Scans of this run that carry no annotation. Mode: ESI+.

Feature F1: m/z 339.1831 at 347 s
• 339.1831 [100]
• 337.1661 [13]
• 281.1735 [15]
• 223.1323 [10]
• 210.1189 [10]
• 209.0604 [9]
• 149.0036 [7]
• 135.0913 [13]
• 135.0539 [10]
• 131.0586 [7]
• 121.0701 [8]
• 119.0581 [19]
• 91.0208 [8]
• 79.0178 [7]

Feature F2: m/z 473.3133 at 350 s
• 377.1917 [6]
• 360.1849 [3]
• 359.1811 [13]
• 341.1700 [8]
• 332.2065 [5]
• 331.7024 [19]
• 331.2002 [42]
• 323.1982 [15]
• 322.6965 [50]
• 322.1949 [100]
• 314.1967 [5]
• 313.1891 [5]
• 198.0899 [4]
• 189.0830 [5]

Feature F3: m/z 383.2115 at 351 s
• 383.2119 [100]
• 381.1978 [4]
• 380.3212 [2]
• 325.2024 [14]
• 324.1896 [11]
• 323.1869 [54]
• 159.0943 [3]
• 135.0905 [3]
• 133.0754 [2]
• 121.0722 [5]
• 119.0565 [3]
• 109.0713 [2]
• 107.0541 [4]
• 105.0403 [3]

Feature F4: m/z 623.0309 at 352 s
• 623.0320 [100]
• 558.0151 [25]
• 541.0079 [8]
• 540.0045 [77]
• 477.9849 [27]
• 475.9897 [13]
• 457.9810 [5]
• 455.9824 [13]
• 415.9662 [11]
• 413.9698 [9]
• 393.9624 [16]
• 331.9433 [7]
• 326.2077 [6]
• 325.2032 [95]

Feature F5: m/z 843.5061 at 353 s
• 843.5047 [100]
• 841.4837 [1]
• 825.4952 [1]
• 783.4755 [1]
• 529.3016 [1]
• 528.2989 [6]
• 527.2966 [19]
• 515.3169 [1]
• 510.2922 [1]
• 468.2730 [1]
• 467.2693 [2]
• 383.2090 [1]
• 339.1845 [2]
• 325.2040 [1]

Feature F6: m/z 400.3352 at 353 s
• 400.3356 [86]
• 342.2602 [4]
• 341.2589 [18]
• 257.2331 [3]
• 239.2211 [7]
• 144.0764 [12]
• 85.9978 [5]
• 84.9945 [100]

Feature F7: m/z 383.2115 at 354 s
• 383.2113 [100]
• 325.2028 [11]
• 324.1892 [3]
• 323.1868 [18]
• 199.1270 [3]
• 195.1534 [3]
• 171.0944 [3]
• 159.0925 [5]
• 147.0944 [3]
• 135.0904 [3]
• 121.0721 [4]
• 109.0717 [9]
• 107.0554 [4]
• 93.0367 [3]

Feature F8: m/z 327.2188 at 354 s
• 327.2188 [100]
• 325.2028 [44]
• 282.2998 [2]
• 269.2124 [3]
• 213.1458 [2]
• 187.1243 [3]
• 147.0912 [3]
• 145.0762 [3]
• 143.0606 [2]
• 133.0748 [2]
• 131.0577 [2]
• 119.0556 [2]
• 107.0547 [3]
• 95.0533 [3]

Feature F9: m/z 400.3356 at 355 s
• 400.3344 [77]
• 398.2667 [7]
• 343.1880 [3]
• 342.2634 [5]
• 341.2599 [22]
• 341.1994 [4]
• 283.2508 [4]
• 239.2206 [10]
• 149.1075 [3]
• 144.0759 [9]
• 119.0554 [4]
• 95.0534 [3]
• 85.9985 [6]
• 84.9945 [100]

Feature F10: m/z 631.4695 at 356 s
• 345.2303 [2]
• 329.2302 [4]
• 328.2225 [22]
• 327.2190 [100]
• 326.2069 [19]
• 325.2029 [75]
• 324.1909 [4]
• 323.1880 [4]

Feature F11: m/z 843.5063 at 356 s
• 843.5060 [100]
• 825.4972 [1]
• 783.4840 [1]
• 529.3033 [1]
• 528.2993 [7]
• 527.2961 [22]
• 467.2729 [1]
• 339.1841 [1]

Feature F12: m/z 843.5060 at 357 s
• 843.5062 [100]
• 826.5001 [1]
• 825.4965 [2]
• 783.4826 [1]
• 529.3031 [2]
• 528.3005 [9]
• 527.2964 [28]
• 510.2916 [1]
• 509.2867 [1]
• 468.2735 [1]
• 467.2715 [2]
• 339.1825 [2]

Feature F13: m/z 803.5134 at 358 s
• 801.6132 [18]
• 800.6083 [21]
• 707.4762 [21]
• 689.4624 [23]
• 451.2436 [18]
• 433.2336 [30]
• 431.2870 [20]
• 259.1547 [46]
• 217.1775 [19]
• 175.0534 [100]
• 161.1098 [21]
• 149.1083 [21]
• 135.0910 [34]
• 133.0755 [16]

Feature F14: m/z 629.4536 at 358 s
• 626.5379 [2]
• 345.2298 [2]
• 343.1862 [2]
• 329.2298 [3]
• 328.2224 [17]
• 327.2191 [100]
• 326.2062 [24]
• 325.2032 [100]
• 324.1910 [4]
• 323.1879 [16]

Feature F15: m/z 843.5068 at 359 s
• 843.5063 [100]
• 826.5013 [2]
• 825.4969 [3]
• 784.4908 [1]
• 783.4885 [1]
• 529.3011 [2]
• 528.3000 [10]
• 527.2963 [32]
• 511.2963 [1]
• 510.2916 [2]
• 509.2834 [1]
• 467.2744 [2]
• 339.1820 [1]

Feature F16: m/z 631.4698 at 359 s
• 329.2282 [3]
• 328.2226 [17]
• 327.2189 [72]
• 326.2071 [26]
• 325.2035 [100]

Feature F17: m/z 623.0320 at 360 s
• 623.0317 [100]
• 558.0150 [24]
• 541.0059 [10]
• 540.0042 [71]
• 477.9853 [30]
• 475.9892 [17]
• 455.9835 [14]
• 415.9657 [11]
• 413.9710 [9]
• 393.9630 [19]
• 351.9511 [6]
• 331.9424 [7]
• 325.2038 [26]
• 289.9291 [6]

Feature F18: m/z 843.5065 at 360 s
• 843.5062 [100]
• 841.4896 [1]
• 826.4958 [2]
• 825.4946 [4]
• 783.4869 [1]
• 529.3021 [2]
• 528.3000 [11]
• 527.2961 [35]
• 511.2989 [1]
• 510.2916 [3]
• 509.2824 [1]
• 468.2782 [1]
• 467.2727 [2]
• 339.1842 [1]

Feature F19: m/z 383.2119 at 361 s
• 383.2111 [100]
• 341.1986 [3]
• 325.2023 [9]
• 324.1891 [17]
• 323.1874 [100]
• 173.1087 [3]
• 159.0930 [3]
• 147.0934 [5]
• 145.0768 [5]
• 143.0598 [3]
• 135.0894 [6]
• 119.0559 [6]
• 107.0550 [6]
• 93.0365 [3]

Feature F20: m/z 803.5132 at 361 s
• 803.5026 [32]
• 801.6114 [24]
• 800.6044 [31]
• 707.4708 [30]
• 689.4618 [23]
• 487.2964 [44]
• 486.2909 [92]
• 451.2428 [28]
• 433.2328 [37]
• 259.1547 [41]
• 175.0537 [100]
• 149.1084 [23]
• 135.0903 [41]
• 109.0704 [22]

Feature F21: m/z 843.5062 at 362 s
• 843.5054 [100]
• 841.4917 [1]
• 826.4990 [2]
• 825.4960 [5]
• 529.3012 [3]
• 528.2992 [13]
• 527.2957 [42]
• 511.2974 [2]
• 510.2910 [3]
• 509.2846 [1]
• 467.2726 [2]
• 339.1842 [1]

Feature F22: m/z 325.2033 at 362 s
• 325.2029 [100]
• 323.1859 [7]
• 310.2994 [3]
• 282.2976 [3]
• 269.2142 [3]
• 161.1124 [4]
• 147.0928 [5]
• 133.0738 [6]
• 125.0669 [3]
• 119.0564 [6]
• 109.0725 [5]
• 107.0565 [6]
• 105.0377 [4]
• 91.0217 [5]

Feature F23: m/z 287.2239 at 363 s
• 227.1622 [29]
• 173.1092 [27]
• 171.0940 [39]
• 161.1092 [27]
• 159.0927 [49]
• 157.0768 [26]
• 145.0761 [45]
• 133.0748 [36]
• 131.0588 [34]
• 121.0729 [31]
• 119.0565 [48]
• 107.0547 [30]
• 105.0390 [100]
• 95.0537 [26]

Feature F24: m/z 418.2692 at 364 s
• 418.2683 [100]
• 404.2484 [2]
• 403.2409 [3]
• 356.2800 [3]
• 355.2723 [14]
• 354.2672 [49]
• 286.2022 [3]
• 219.1382 [5]
• 218.1339 [24]
• 212.0534 [3]
• 198.0361 [2]
• 155.9846 [2]
• 150.0640 [10]
• 107.0544 [2]

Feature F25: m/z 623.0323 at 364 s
• 623.0315 [100]
• 558.0149 [25]
• 541.0060 [10]
• 540.0038 [75]
• 477.9855 [29]
• 475.9907 [14]
• 455.9829 [12]
• 415.9670 [8]
• 413.9703 [9]
• 393.9637 [14]
• 351.9527 [5]
• 331.9446 [9]
• 325.2029 [11]
• 323.1884 [6]

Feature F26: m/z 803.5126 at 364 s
• 801.6160 [38]
• 800.6089 [57]
• 708.4696 [23]
• 707.4673 [51]
• 689.4557 [37]
• 449.3024 [21]
• 431.2918 [33]
• 259.1521 [23]
• 217.1764 [27]
• 189.1432 [23]
• 175.0535 [100]
• 147.0927 [30]
• 135.0896 [50]
• 119.0573 [20]

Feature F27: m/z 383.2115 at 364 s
• 383.2116 [100]
• 381.1936 [6]
• 327.2177 [12]
• 325.2029 [16]
• 324.1896 [13]
• 323.1866 [73]
• 161.0721 [7]
• 159.0927 [10]
• 145.0753 [6]
• 143.0591 [7]
• 133.0732 [10]
• 131.0574 [6]
• 121.0720 [7]
• 105.0390 [8]

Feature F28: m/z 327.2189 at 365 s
• 327.2186 [100]
• 325.3197 [2]
• 325.2037 [14]
• 171.0934 [2]
• 159.0937 [2]
• 157.0785 [2]
• 147.0895 [3]
• 145.0746 [4]
• 131.0565 [2]
• 121.0715 [2]
• 119.0566 [3]
• 117.0406 [2]
• 105.0392 [4]
• 95.0529 [3]

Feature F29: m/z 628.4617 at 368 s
• 477.3407 [4]
• 476.8390 [11]
• 476.3371 [17]
• 416.2182 [2]
• 361.1965 [3]
• 345.2301 [3]
• 343.1849 [5]
• 333.2162 [4]
• 328.2226 [14]
• 327.2192 [100]
• 325.2059 [6]
• 324.7125 [7]
• 324.2103 [15]
• 181.0853 [4]

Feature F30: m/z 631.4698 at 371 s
• 329.2246 [3]
• 328.2224 [23]
• 327.2191 [100]
• 326.2071 [2]
• 325.2034 [11]

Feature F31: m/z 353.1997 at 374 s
• 353.2000 [100]
• 180.1237 [3]
• 179.1200 [3]
• 171.0960 [2]
• 169.0770 [2]
• 147.0929 [2]
• 136.0577 [2]
• 133.0735 [3]
• 124.0590 [2]
• 123.0520 [4]
• 107.0542 [3]
• 105.0401 [3]
• 91.0222 [3]
• 81.0347 [2]

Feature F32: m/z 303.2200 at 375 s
• 161.1088 [63]
• 159.0932 [77]
• 147.0913 [60]
• 145.0753 [74]
• 135.0900 [61]
• 133.0744 [96]
• 131.0586 [50]
• 121.0725 [92]
• 119.0566 [84]
• 109.0718 [58]
• 107.0552 [100]
• 105.0388 [98]
• 95.0530 [48]
• 93.0373 [59]

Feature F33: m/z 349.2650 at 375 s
• 349.2647 [77]
• 331.2548 [10]
• 294.2042 [12]
• 293.1999 [96]
• 180.1260 [10]
• 179.1215 [67]
• 151.0874 [13]
• 135.0892 [8]
• 135.0520 [10]
• 133.0754 [12]
• 123.0525 [100]
• 119.0573 [15]
• 107.0552 [16]
• 95.0539 [9]

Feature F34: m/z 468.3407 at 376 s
• 466.3258 [6]
• 425.2974 [13]
• 392.2863 [8]
• 327.3157 [11]
• 313.3165 [8]
• 312.3158 [27]
• 295.3068 [25]
• 294.3032 [100]
• 172.9989 [16]
• 154.9868 [22]
• 142.0012 [11]
• 123.9874 [6]
• 98.9526 [43]
• 75.0092 [6]

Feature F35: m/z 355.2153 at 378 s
• 355.2150 [100]
• 353.1981 [26]
• 340.3526 [2]
• 211.0738 [2]
• 189.0801 [2]
• 185.1133 [2]
• 169.0771 [3]
• 159.0911 [2]
• 145.0748 [3]
• 133.0738 [2]
• 131.0581 [2]
• 117.0391 [2]
• 95.0537 [2]
• 93.0393 [3]

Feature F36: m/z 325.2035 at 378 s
• 325.2038 [100]
• 286.2424 [4]
• 207.0820 [3]
• 187.1258 [6]
• 149.0701 [3]
• 147.0913 [3]
• 135.0933 [4]
• 109.0711 [4]
• 105.0395 [8]
• 95.0537 [4]
• 83.0507 [3]

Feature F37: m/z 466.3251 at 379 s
• 466.3238 [8]
• 464.2317 [63]
• 463.2371 [28]
• 448.3132 [4]
• 427.2593 [4]
• 426.2557 [4]
• 392.2854 [7]
• 313.3192 [5]
• 312.3153 [23]
• 296.3115 [3]
• 295.3063 [23]
• 294.3031 [100]
• 154.9861 [6]

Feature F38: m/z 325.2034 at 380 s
• 325.2024 [100]
• 210.9537 [7]
• 201.1363 [4]
• 184.0543 [6]
• 183.0982 [8]
• 173.1089 [4]
• 171.0926 [6]
• 163.0822 [4]
• 159.0934 [6]
• 145.0746 [7]
• 117.0393 [4]
• 108.0619 [4]
• 95.0534 [4]
• 58.0292 [5]

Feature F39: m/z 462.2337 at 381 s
• 462.2336 [100]
• 434.2398 [1]
• 427.2590 [2]
• 426.2548 [9]
• 398.2589 [2]
• 392.1873 [1]
• 372.2457 [1]
• 312.3147 [1]
• 294.3038 [4]
• 288.1808 [4]
• 232.1499 [1]
• 217.0653 [2]
• 194.0963 [1]
• 177.0685 [1]

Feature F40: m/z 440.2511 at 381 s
• 408.2246 [35]
• 340.3112 [50]
• 296.1305 [36]
• 283.2493 [34]
• 230.0773 [100]
• 213.0497 [43]
• 212.0652 [48]
• 208.1517 [32]
• 195.0375 [33]
• 177.0689 [62]
• 176.0849 [93]
• 149.0707 [37]
• 133.0739 [52]
• 131.0581 [41]

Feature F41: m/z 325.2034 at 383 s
• 325.2033 [100]
• 323.1800 [2]
• 323.1336 [2]
• 315.1535 [1]
• 284.0478 [1]
• 282.3036 [2]
• 255.9881 [2]
• 169.0755 [2]
• 161.1102 [1]
• 145.0741 [1]
• 133.0722 [1]
• 131.0593 [1]
• 109.0730 [1]
• 105.0405 [2]

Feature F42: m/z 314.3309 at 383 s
• 314.3304 [100]
• 312.3147 [4]
• 297.3245 [3]
• 296.3179 [13]
• 175.1243 [1]
• 157.0776 [2]
• 147.0909 [2]
• 145.0748 [2]
• 133.0736 [2]
• 131.0593 [2]
• 119.0576 [3]
• 105.0397 [4]
• 93.0373 [2]
• 81.0367 [2]

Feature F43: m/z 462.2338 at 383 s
• 462.2333 [100]
• 434.2373 [2]
• 427.2574 [2]
• 426.2549 [8]
• 398.2587 [2]
• 372.2453 [1]
• 352.1537 [2]
• 335.1543 [1]
• 312.3160 [2]
• 294.3032 [5]
• 288.1800 [6]
• 232.1497 [2]
• 217.0650 [3]
• 177.0704 [1]

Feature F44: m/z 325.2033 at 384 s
• 325.2025 [100]
• 211.1307 [7]
• 185.1104 [4]
• 169.0772 [4]
• 161.1125 [6]
• 147.0905 [5]
• 143.0582 [4]
• 133.0760 [6]
• 131.0580 [8]
• 129.0457 [4]
• 121.0738 [6]
• 107.0530 [5]
• 105.0394 [9]
• 95.0525 [7]

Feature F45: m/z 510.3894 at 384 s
• 510.3880 [58]
• 508.3731 [2]
• 507.2673 [3]
• 185.0557 [5]
• 184.0522 [82]
• 166.0392 [3]
• 124.9719 [26]
• 105.0800 [7]
• 104.0761 [100]
• 102.0603 [3]
• 86.0627 [11]

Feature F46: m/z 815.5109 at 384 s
• 815.5107 [100]
• 813.4919 [1]
• 487.2906 [1]
• 486.2877 [8]
• 485.2843 [25]
• 354.2044 [1]
• 353.2001 [4]

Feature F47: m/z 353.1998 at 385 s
• 353.1989 [100]
• 313.0719 [3]
• 215.1269 [2]
• 191.1187 [2]
• 147.0928 [3]
• 145.0761 [5]
• 143.0607 [3]
• 141.0457 [3]
• 139.0845 [2]
• 133.0752 [3]
• 131.0589 [2]
• 123.0925 [2]
• 109.0338 [5]
• 107.0542 [2]

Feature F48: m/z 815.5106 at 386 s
• 815.5103 [100]
• 813.4908 [1]
• 759.5296 [1]
• 487.2903 [2]
• 486.2895 [12]
• 485.2842 [34]
• 483.2672 [2]
• 467.2661 [1]
• 355.2084 [1]
• 354.2039 [2]
• 353.1992 [5]
• 184.0511 [1]

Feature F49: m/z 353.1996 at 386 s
• 353.1994 [100]
• 333.1535 [2]
• 263.1503 [1]
• 237.0918 [1]
• 230.1239 [2]
• 171.0962 [1]
• 163.0889 [1]
• 144.0576 [3]
• 139.0842 [1]
• 137.0680 [2]
• 131.0584 [2]
• 124.9922 [1]
• 107.0532 [2]
• 91.0224 [2]

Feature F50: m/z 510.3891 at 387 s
• 510.3890 [50]
• 508.3728 [9]
• 407.2038 [3]
• 389.1920 [2]
• 185.0528 [8]
• 184.0521 [73]
• 181.0054 [3]
• 173.0002 [2]
• 124.9713 [20]
• 105.0795 [5]
• 104.0760 [100]
• 102.0621 [2]
• 98.9518 [3]
• 86.0623 [14]

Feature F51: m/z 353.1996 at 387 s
• 353.1998 [100]
• 310.3331 [2]
• 283.1942 [2]
• 277.0978 [2]
• 145.0744 [3]
• 144.0563 [9]
• 133.0733 [3]
• 124.0541 [2]
• 123.0519 [2]
• 119.0569 [2]
• 109.0346 [2]
• 97.0697 [2]
• 93.0378 [2]
• 91.0200 [2]

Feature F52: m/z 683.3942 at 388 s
• 683.3936 [73]
• 387.2385 [2]
• 385.2257 [13]
• 384.2152 [23]
• 383.2116 [100]
• 381.1973 [5]
• 368.1843 [4]
• 367.1799 [11]
• 339.1827 [5]
• 325.2012 [2]
• 324.1882 [3]
• 323.1879 [10]

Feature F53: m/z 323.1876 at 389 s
• 323.1876 [100]
• 185.1090 [5]
• 181.0875 [5]
• 177.1069 [6]
• 145.0764 [6]
• 144.9650 [9]
• 131.0602 [8]
• 123.0521 [5]
• 107.0541 [13]
• 105.0406 [9]
• 95.0535 [6]
• 93.0371 [5]
• 83.0517 [5]
• 79.0183 [6]

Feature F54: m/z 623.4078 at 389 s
• 558.0138 [30]
• 540.0037 [100]
• 477.9843 [36]
• 475.9895 [21]
• 455.9827 [17]
• 415.9658 [12]
• 413.9696 [13]
• 393.9644 [19]
• 341.1990 [22]
• 327.2188 [18]
• 326.2069 [11]
• 325.2024 [69]
• 324.1907 [20]
• 323.1878 [89]

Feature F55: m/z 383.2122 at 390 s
• 383.2116 [100]
• 325.2060 [32]
• 324.1907 [14]
• 323.1884 [94]
• 199.9778 [15]
• 185.1148 [12]
• 181.9655 [21]
• 157.0760 [11]
• 151.0881 [13]
• 147.0887 [12]
• 145.0745 [23]
• 135.0911 [11]
• 133.0709 [12]
• 107.0550 [23]

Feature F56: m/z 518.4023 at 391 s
• 518.4031 [100]
• 132.0750 [17]
• 105.0793 [4]
• 104.0761 [47]
• 86.0631 [2]

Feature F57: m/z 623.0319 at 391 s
• 623.0316 [100]
• 558.0154 [24]
• 541.0062 [9]
• 540.0046 [72]
• 477.9853 [27]
• 475.9896 [16]
• 457.9793 [5]
• 455.9840 [13]
• 415.9670 [9]
• 413.9720 [8]
• 393.9635 [16]
• 351.9505 [6]
• 331.9438 [8]
• 325.2040 [6]

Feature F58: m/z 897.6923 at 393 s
• 471.3251 [10]
• 395.3090 [4]
• 318.2976 [22]
• 317.2939 [100]
• 299.2820 [5]
• 225.2397 [2]
• 155.1561 [2]
• 141.1380 [3]
• 133.0220 [3]
• 113.1022 [2]
• 99.0855 [3]
• 93.0219 [23]
• 85.0677 [3]
• 75.0082 [6]

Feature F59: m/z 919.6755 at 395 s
• 917.5371 [5]
• 916.5375 [12]
• 671.3862 [4]
• 586.3074 [4]
• 580.4205 [4]
• 579.4047 [4]
• 554.5099 [4]
• 492.2562 [5]
• 491.2564 [6]
• 473.3319 [6]
• 472.3268 [29]
• 471.3251 [100]
• 440.3122 [7]
• 307.2156 [4]

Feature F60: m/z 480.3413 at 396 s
• 480.3410 [10]
• 462.3276 [3]
• 406.3027 [3]
• 327.3354 [4]
• 326.3308 [16]
• 310.3262 [3]
• 309.3227 [24]
• 308.3195 [100]
• 172.9981 [2]
• 154.9864 [5]
• 98.9522 [4]
• 98.0645 [4]

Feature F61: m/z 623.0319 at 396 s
• 623.0313 [100]
• 558.0150 [28]
• 541.0066 [12]
• 540.0034 [88]
• 477.9850 [27]
• 475.9901 [17]
• 457.9785 [4]
• 455.9839 [12]
• 415.9668 [11]
• 413.9704 [9]
• 393.9628 [16]
• 351.9521 [7]
• 331.9458 [8]
• 325.2024 [5]

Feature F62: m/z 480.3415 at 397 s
• 480.3413 [9]
• 462.3288 [3]
• 419.2473 [4]
• 406.3008 [3]
• 327.3332 [4]
• 326.3313 [20]
• 310.3292 [3]
• 309.3221 [25]
• 308.3195 [100]
• 172.9997 [2]
• 154.9869 [9]
• 98.9524 [5]
• 98.0647 [9]

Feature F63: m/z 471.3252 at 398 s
• 471.3250 [100]
• 469.3233 [2]
• 469.2888 [1]
• 414.2319 [1]
• 413.2297 [9]
• 396.2220 [1]
• 395.2204 [14]
• 343.1893 [1]
• 339.2795 [2]
• 257.9346 [1]
• 255.9371 [1]
• 183.9694 [1]
• 132.9494 [1]
• 121.0380 [1]

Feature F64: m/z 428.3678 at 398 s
• 428.3675 [100]
• 370.2953 [4]
• 369.2920 [20]
• 311.2826 [3]
• 267.2537 [4]
• 144.0764 [12]
• 85.9980 [3]
• 84.9944 [78]

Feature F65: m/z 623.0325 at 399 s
• 623.0327 [100]
• 558.0150 [26]
• 541.0075 [8]
• 540.0045 [76]
• 477.9852 [31]
• 475.9918 [18]
• 455.9823 [15]
• 415.9659 [10]
• 413.9704 [11]
• 393.9634 [18]
• 351.9495 [5]
• 331.9432 [9]
• 325.2048 [7]
• 289.9290 [5]

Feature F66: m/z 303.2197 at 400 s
• 175.0899 [100]
• 163.0885 [49]
• 161.1087 [39]
• 159.0930 [64]
• 149.0707 [60]
• 147.0907 [42]
• 145.0753 [63]
• 135.0900 [40]
• 133.0744 [61]
• 121.0732 [80]
• 119.0566 [85]
• 107.0548 [82]
• 105.0393 [66]
• 93.0375 [48]

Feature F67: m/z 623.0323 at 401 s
• 623.0319 [100]
• 558.0134 [27]
• 541.0071 [9]
• 540.0043 [80]
• 477.9858 [27]
• 475.9898 [16]
• 457.9801 [5]
• 455.9836 [14]
• 415.9666 [7]
• 413.9706 [9]
• 393.9629 [14]
• 351.9524 [5]
• 331.9435 [7]
• 289.9298 [5]

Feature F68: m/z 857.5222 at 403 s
• 857.5216 [100]
• 855.5105 [1]
• 799.5043 [1]
• 798.5051 [1]
• 797.4995 [3]
• 529.3054 [1]
• 528.3003 [7]
• 527.2952 [18]
• 484.3407 [1]
• 467.2710 [1]
• 353.1988 [2]
• 184.0524 [1]
• 104.0746 [1]

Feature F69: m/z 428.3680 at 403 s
• 428.3690 [88]
• 370.2964 [4]
• 369.2917 [16]
• 267.2548 [5]
• 145.0792 [2]
• 144.0769 [13]
• 109.0708 [2]
• 85.9978 [4]
• 84.9944 [100]

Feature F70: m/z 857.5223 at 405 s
• 857.5217 [100]
• 855.5042 [1]
• 798.5057 [2]
• 797.5015 [3]
• 529.3038 [3]
• 528.2982 [11]
• 527.2962 [29]
• 467.2741 [1]
• 354.2053 [1]
• 353.2003 [3]

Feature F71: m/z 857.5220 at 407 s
• 857.5222 [100]
• 855.5048 [1]
• 798.5095 [2]
• 797.4990 [2]
• 529.2991 [3]
• 528.3002 [15]
• 527.2957 [44]
• 468.2757 [1]
• 467.2710 [2]
• 353.2003 [3]
• 184.0519 [1]

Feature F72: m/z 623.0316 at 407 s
• 623.0319 [100]
• 558.0153 [24]
• 541.0062 [9]
• 540.0045 [76]
• 477.9853 [29]
• 475.9896 [18]
• 455.9831 [16]
• 415.9651 [9]
• 413.9696 [10]
• 393.9643 [13]
• 351.9508 [8]
• 331.9428 [7]
• 325.2038 [11]
• 323.1877 [7]

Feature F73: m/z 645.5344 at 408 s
• 643.4330 [12]
• 522.5162 [10]
• 521.5099 [35]
• 520.5065 [98]
• 518.4906 [13]
• 503.4991 [37]
• 502.4953 [100]
• 500.4809 [15]
• 344.3422 [36]
• 327.2188 [10]
• 325.2013 [7]
• 280.2501 [36]
• 265.2579 [15]
• 264.2548 [71]

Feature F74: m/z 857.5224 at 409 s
• 857.5225 [100]
• 798.5043 [1]
• 797.5054 [2]
• 529.3024 [4]
• 528.3010 [18]
• 527.2962 [58]
• 467.2763 [2]
• 353.2005 [5]

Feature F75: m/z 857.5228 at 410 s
• 857.5215 [100]
• 797.4976 [2]
• 529.3027 [4]
• 528.2992 [23]
• 527.2961 [72]
• 467.2751 [3]
• 353.1991 [4]

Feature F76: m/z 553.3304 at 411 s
• 553.3296 [78]
• 237.1481 [40]
• 235.1319 [39]
• 225.1463 [38]
• 221.1146 [45]
• 211.1296 [100]
• 209.1135 [48]
• 197.1123 [49]
• 196.1037 [53]
• 171.0942 [52]
• 169.0788 [56]
• 157.0779 [53]
• 133.0749 [38]
• 121.0364 [40]

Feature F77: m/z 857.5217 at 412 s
• 857.5227 [100]
• 797.4925 [2]
• 529.3047 [3]
• 528.2988 [28]
• 527.2962 [82]
• 467.2726 [2]
• 440.3080 [3]
• 353.2019 [5]

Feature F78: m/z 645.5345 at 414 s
• 643.4340 [16]
• 522.5129 [8]
• 521.5103 [41]
• 520.5058 [100]
• 518.4926 [16]
• 504.5007 [9]
• 503.4992 [41]
• 502.4960 [98]
• 500.4799 [15]
• 327.2188 [9]
• 280.2503 [35]
• 265.2578 [17]
• 264.2544 [67]
• 262.2387 [14]

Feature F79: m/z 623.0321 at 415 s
• 623.0322 [100]
• 558.0157 [20]
• 541.0091 [9]
• 540.0040 [75]
• 477.9860 [28]
• 475.9902 [17]
• 457.9792 [5]
• 455.9837 [15]
• 415.9673 [8]
• 413.9703 [9]
• 393.9650 [14]
• 351.9531 [6]
• 331.9440 [8]
• 289.9296 [4]

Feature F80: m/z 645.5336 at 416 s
• 643.4340 [18]
• 642.5574 [7]
• 522.5153 [11]
• 521.5099 [37]
• 520.5067 [100]
• 518.4898 [15]
• 504.5010 [7]
• 503.4996 [38]
• 502.4957 [96]
• 500.4773 [14]
• 280.2503 [29]
• 265.2549 [14]
• 264.2542 [84]
• 262.2392 [10]

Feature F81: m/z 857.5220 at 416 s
• 857.5219 [100]
• 797.4995 [1]
• 529.3027 [1]
• 528.2990 [7]
• 527.2962 [20]
• 467.2724 [1]
• 442.3139 [1]
• 441.3156 [3]
• 440.3121 [12]
• 354.2029 [1]
• 353.2005 [3]

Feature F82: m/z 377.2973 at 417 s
• 377.2973 [27]
• 359.2857 [3]
• 321.2312 [2]
• 193.1382 [4]
• 180.1248 [12]
• 179.1214 [100]
• 123.0526 [9]
• 109.0346 [3]

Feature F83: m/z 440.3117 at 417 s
• 440.3112 [100]
• 425.2881 [3]
• 421.2628 [1]
• 377.3119 [4]
• 376.3105 [19]
• 362.2938 [2]
• 361.3198 [1]
• 360.3156 [7]
• 236.1440 [1]
• 194.0937 [2]
• 166.0594 [2]
• 152.0437 [8]
• 125.0165 [1]
• 124.0091 [1]

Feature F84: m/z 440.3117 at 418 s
• 440.3117 [100]
• 425.2887 [2]
• 377.3133 [5]
• 376.3107 [19]
• 362.2953 [1]
• 361.3175 [2]
• 360.3157 [7]
• 236.1464 [2]
• 194.0941 [2]
• 166.0608 [3]
• 153.0491 [1]
• 152.0434 [10]
• 125.0165 [2]
• 124.0093 [2]

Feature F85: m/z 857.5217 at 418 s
• 857.5209 [86]
• 528.2994 [8]
• 527.2955 [22]
• 442.3120 [7]
• 441.3158 [27]
• 440.3117 [100]
• 376.3105 [4]
• 353.2012 [3]

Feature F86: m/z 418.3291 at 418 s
• 356.3331 [3]
• 355.3311 [20]
• 354.3272 [100]
• 337.3193 [10]
• 336.3167 [44]
• 108.0168 [16]
• 90.0041 [4]

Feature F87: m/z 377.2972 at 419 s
• 377.2971 [100]
• 359.2858 [8]
• 335.2501 [4]
• 322.2346 [12]
• 321.2314 [66]
• 317.2716 [4]
• 303.2192 [7]
• 180.1257 [5]
• 179.1215 [50]
• 137.0689 [4]
• 123.0521 [69]
• 121.0732 [5]
• 109.0348 [5]
• 107.0542 [4]

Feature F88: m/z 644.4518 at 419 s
• 644.4525 [100]
• 641.5544 [8]
• 521.5098 [9]
• 520.5065 [21]
• 518.4894 [3]
• 503.4993 [7]
• 502.4955 [22]
• 500.4796 [4]
• 280.2504 [8]
• 265.2573 [3]
• 264.2548 [18]
• 132.0744 [13]
• 105.0792 [3]
• 104.0760 [33]

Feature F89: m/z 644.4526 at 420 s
• 644.4525 [100]
• 641.5538 [11]
• 521.5111 [11]
• 520.5064 [34]
• 518.4898 [6]
• 503.4993 [11]
• 502.4955 [35]
• 500.4794 [5]
• 280.2502 [9]
• 265.2581 [6]
• 264.2538 [28]
• 262.2376 [4]
• 132.0752 [12]
• 104.0762 [39]

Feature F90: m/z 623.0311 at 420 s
• 623.0320 [100]
• 558.0148 [25]
• 541.0065 [10]
• 540.0048 [83]
• 477.9854 [29]
• 475.9888 [17]
• 457.9789 [5]
• 455.9834 [13]
• 415.9668 [10]
• 413.9725 [10]
• 393.9629 [17]
• 351.9504 [6]
• 331.9442 [8]
• 289.9301 [5]

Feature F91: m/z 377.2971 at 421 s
• 377.2974 [100]
• 359.2860 [10]
• 322.2359 [16]
• 321.2313 [83]
• 311.1756 [8]
• 261.2091 [7]
• 180.1253 [7]
• 179.1214 [82]
• 161.1086 [6]
• 137.0693 [8]
• 135.0527 [7]
• 124.0551 [9]
• 123.0522 [73]
• 109.0717 [6]

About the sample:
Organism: Lobophytum sp.
MS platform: maXis
Material: soft coral extract
Project: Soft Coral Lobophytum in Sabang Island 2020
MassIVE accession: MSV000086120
